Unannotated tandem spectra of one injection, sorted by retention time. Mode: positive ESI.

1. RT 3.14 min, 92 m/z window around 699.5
  657.312 (1000)
  513.781 (884)
  628.628 (869)
  570.613 (863)
  707.368 (845)
  576.693 (833)
  303.211 (780)
  637.635 (729)
  632.730 (727)
  629.596 (725)

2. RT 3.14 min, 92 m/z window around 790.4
  696.530 (1000)
  795.476 (827)
  713.762 (718)
  720.881 (656)
  681.569 (638)
  796.474 (621)
  746.911 (601)
  667.711 (568)
  643.629 (558)
  537.817 (510)

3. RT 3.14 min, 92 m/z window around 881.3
  922.008 (1000)
  707.472 (515)
  816.587 (498)
  785.785 (489)
  781.711 (488)
  669.738 (451)
  633.561 (439)
  676.676 (428)
  731.521 (419)
  731.945 (393)

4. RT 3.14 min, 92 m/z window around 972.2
  1020.448 (1000)
  1044.574 (644)
  956.014 (631)
  955.511 (539)
  1020.486 (444)
  872.684 (353)
  861.814 (351)
  303.210 (341)
  956.493 (339)
  1045.566 (322)

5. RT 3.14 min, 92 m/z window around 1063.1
  1042.436 (1000)
  1050.516 (851)
  1020.453 (819)
  1043.452 (771)
  1021.446 (591)
  1021.473 (515)
  1044.586 (463)
  839.385 (415)
  1043.401 (385)
  1042.360 (385)

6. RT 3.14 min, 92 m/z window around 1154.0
  920.678 (1000)
  922.411 (901)
  876.339 (878)
  978.998 (825)
  882.634 (783)
  694.451 (782)
  865.329 (775)
  879.768 (733)
  924.434 (702)
  915.499 (598)

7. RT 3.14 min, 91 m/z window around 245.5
  253.641 (1000)
  223.063 (506)
  258.643 (486)
  286.161 (444)
  267.062 (413)
  262.149 (300)
  260.195 (280)
  252.633 (259)
  254.140 (253)
  375.230 (234)

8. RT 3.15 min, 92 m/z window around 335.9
  340.826 (1000)
  354.165 (705)
  341.159 (475)
  382.803 (425)
  281.048 (305)
  383.007 (274)
  297.078 (198)
  383.207 (185)
  173.089 (138)
  341.495 (129)

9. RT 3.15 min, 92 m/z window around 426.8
  383.203 (1000)
  402.189 (485)
  385.241 (456)
  471.564 (390)
  383.412 (371)
  398.244 (347)
  374.839 (338)
  388.212 (260)
  471.217 (250)
  513.766 (248)

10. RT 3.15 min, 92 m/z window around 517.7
  506.269 (1000)
  510.733 (993)
  478.254 (862)
  441.798 (862)
  509.266 (711)
  478.502 (464)
  511.235 (456)
  478.762 (395)
  303.213 (361)
  516.275 (353)

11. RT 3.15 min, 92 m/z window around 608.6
  648.282 (1000)
  637.339 (769)
  637.666 (765)
  303.209 (493)
  818.949 (464)
  454.842 (417)
  472.720 (415)
  573.304 (388)
  562.740 (384)
  610.171 (365)

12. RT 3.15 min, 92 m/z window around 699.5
  594.705 (1000)
  595.600 (968)
  608.632 (946)
  706.839 (915)
  564.848 (817)
  625.651 (794)
  591.644 (772)
  539.930 (738)
  859.356 (698)
  606.836 (684)

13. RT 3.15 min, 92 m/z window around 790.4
  646.610 (1000)
  572.632 (911)
  683.637 (796)
  605.579 (749)
  695.720 (703)
  602.603 (685)
  639.816 (578)
  593.677 (556)
  658.020 (553)
  709.552 (541)

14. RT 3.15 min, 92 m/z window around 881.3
  721.503 (1000)
  664.837 (597)
  714.058 (597)
  722.829 (534)
  839.517 (431)
  600.832 (385)
  804.659 (375)
  596.649 (364)
  752.582 (363)
  739.615 (360)

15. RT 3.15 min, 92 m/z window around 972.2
  748.717 (1000)
  1044.620 (625)
  1020.481 (618)
  815.846 (614)
  956.044 (598)
  956.503 (598)
  1020.444 (583)
  694.669 (510)
  689.777 (508)
  733.459 (466)

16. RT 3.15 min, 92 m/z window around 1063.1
  1020.462 (1000)
  835.407 (609)
  1044.432 (552)
  1050.518 (517)
  1074.394 (354)
  842.549 (347)
  976.419 (320)
  876.353 (303)
  825.461 (294)
  787.503 (256)

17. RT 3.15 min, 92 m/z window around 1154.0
  895.531 (1000)
  1039.448 (570)
  1035.429 (506)
  916.703 (476)
  899.685 (472)
  891.292 (469)
  796.457 (444)
  877.496 (408)
  811.867 (392)
  801.600 (390)

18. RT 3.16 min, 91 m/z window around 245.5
  253.641 (1000)
  258.644 (454)
  262.149 (252)
  375.232 (250)
  254.142 (226)
  385.235 (147)
  217.134 (146)
  252.633 (143)
  259.151 (143)
  272.156 (105)

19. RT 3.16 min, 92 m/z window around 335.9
  340.826 (1000)
  281.049 (786)
  354.166 (748)
  345.203 (529)
  297.079 (524)
  341.158 (512)
  375.231 (481)
  382.803 (418)
  383.003 (250)
  353.927 (245)

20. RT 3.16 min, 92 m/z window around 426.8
  385.240 (1000)
  471.221 (548)
  402.190 (384)
  422.217 (281)
  472.231 (254)
  471.571 (251)
  471.904 (199)
  404.206 (162)
  398.239 (147)
  388.213 (140)

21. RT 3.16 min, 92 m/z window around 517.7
  506.272 (1000)
  516.281 (388)
  441.797 (264)
  507.273 (237)
  517.299 (204)
  509.270 (139)
  505.267 (96)
  510.728 (94)
  442.794 (89)
  508.268 (82)

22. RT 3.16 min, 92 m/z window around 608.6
  648.273 (1000)
  544.212 (730)
  552.208 (664)
  559.895 (638)
  355.066 (532)
  556.679 (521)
  507.648 (470)
  604.332 (451)
  542.202 (443)
  503.635 (441)

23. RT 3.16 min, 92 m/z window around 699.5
  706.843 (1000)
  735.356 (933)
  588.119 (834)
  590.634 (784)
  623.748 (751)
  539.706 (749)
  615.118 (746)
  593.662 (681)
  582.630 (648)
  578.128 (594)

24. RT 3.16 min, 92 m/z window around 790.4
  702.573 (1000)
  664.667 (973)
  796.499 (887)
  681.705 (821)
  528.279 (795)
  695.977 (747)
  690.663 (744)
  667.585 (731)
  665.587 (730)
  594.717 (729)

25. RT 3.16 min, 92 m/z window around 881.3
  748.623 (1000)
  723.025 (917)
  773.497 (813)
  774.482 (610)
  680.603 (604)
  715.534 (586)
  598.795 (537)
  757.595 (537)
  734.656 (528)
  684.864 (510)

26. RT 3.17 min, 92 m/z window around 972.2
  887.383 (1000)
  687.589 (978)
  835.990 (971)
  798.602 (949)
  680.642 (876)
  679.998 (875)
  776.069 (831)
  869.949 (825)
  753.808 (819)
  795.730 (789)

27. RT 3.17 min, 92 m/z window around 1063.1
  837.511 (1000)
  1034.635 (960)
  1034.593 (859)
  1033.613 (858)
  850.947 (825)
  821.047 (720)
  1033.575 (707)
  937.311 (673)
  550.239 (663)
  875.338 (650)

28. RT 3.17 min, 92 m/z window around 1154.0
  960.899 (1000)
  822.790 (925)
  821.661 (925)
  876.363 (849)
  843.355 (781)
  860.412 (736)
  788.978 (705)
  945.737 (662)
  884.509 (586)
  1033.442 (576)

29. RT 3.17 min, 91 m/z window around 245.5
  253.641 (1000)
  258.644 (419)
  262.148 (312)
  375.233 (294)
  259.153 (218)
  254.142 (212)
  217.134 (193)
  385.237 (155)
  104.051 (135)
  252.632 (131)

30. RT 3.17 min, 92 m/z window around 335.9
  345.202 (1000)
  281.049 (508)
  345.538 (489)
  375.232 (485)
  297.079 (305)
  334.175 (241)
  340.826 (226)
  354.169 (197)
  345.873 (148)
  282.048 (132)

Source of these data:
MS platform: TripleTOF 6600
